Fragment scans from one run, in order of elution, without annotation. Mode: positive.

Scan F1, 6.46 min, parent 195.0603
68.9935 1
83.0126 6
108.9977 4
110.0299 25
111.0151 1
111.0325 1
123.0042 15
138.0300 100
139.0332 5
195.0603 31

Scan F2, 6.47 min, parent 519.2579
182.8631 3
184.8602 15
195.0605 5
399.0567 3
517.1861 2
517.3782 3
519.2579 100

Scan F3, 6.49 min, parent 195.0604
68.9931 1
83.0123 7
108.9976 4
110.0296 24
111.0144 1
123.0034 14
138.0300 100
139.0329 6
195.0605 31

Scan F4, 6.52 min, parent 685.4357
120.9483 3
134.9658 4
184.8620 8
195.0609 9
346.7758 4
382.8040 3
428.7940 3
519.2587 11
520.2517 3
685.4387 100

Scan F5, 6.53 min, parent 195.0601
68.9931 2
83.0123 6
108.9974 5
110.0293 22
111.0135 1
111.0320 2
123.0034 15
138.0299 100
139.0328 6
195.0603 30

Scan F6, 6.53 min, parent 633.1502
184.8595 12
195.0569 5
286.9794 4
299.0432 6
301.0410 5
346.7773 7
355.0644 8
356.0598 8
357.0577 10
373.0875 4
493.3723 22
494.3779 9
631.3929 8
633.1506 100

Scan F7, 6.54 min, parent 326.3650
104.9492 1
160.9849 1
182.8624 2
184.1814 1
184.8603 20
186.1937 21
187.1976 3
283.2483 6
284.2440 1
326.3637 100

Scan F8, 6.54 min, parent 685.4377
104.8830 4
156.9552 2
184.8596 8
195.0599 2
324.7738 2
519.2538 11
520.2650 4
683.3710 3
685.4362 100

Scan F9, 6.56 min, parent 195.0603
83.0127 6
96.9952 1
108.9975 3
110.0294 24
111.0139 1
111.0324 1
123.0040 13
138.0300 100
139.0321 6
195.0604 26

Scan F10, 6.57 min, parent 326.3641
104.9482 1
160.9820 1
184.1745 1
184.8586 7
185.8604 1
186.1927 19
187.1990 3
283.2443 3
326.3642 100

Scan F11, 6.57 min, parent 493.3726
104.9521 2
184.8580 12
185.8592 2
195.0606 8
196.0620 3
288.0586 3
307.0919 3
329.2291 11
330.2382 3
491.3376 3
493.3714 100

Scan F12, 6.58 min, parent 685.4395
176.9883 1
184.8598 5
195.0629 3
209.0501 2
369.1803 2
519.2518 7
683.4324 2
685.4377 100

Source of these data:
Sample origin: Pseudomonas fluorescens
Acquired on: impact HD
Run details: extract: 50% methanol in water; time: day 4; material: ground coffee culture extract
Title: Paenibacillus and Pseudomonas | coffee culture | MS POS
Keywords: Coffee, Microbial culture
Repository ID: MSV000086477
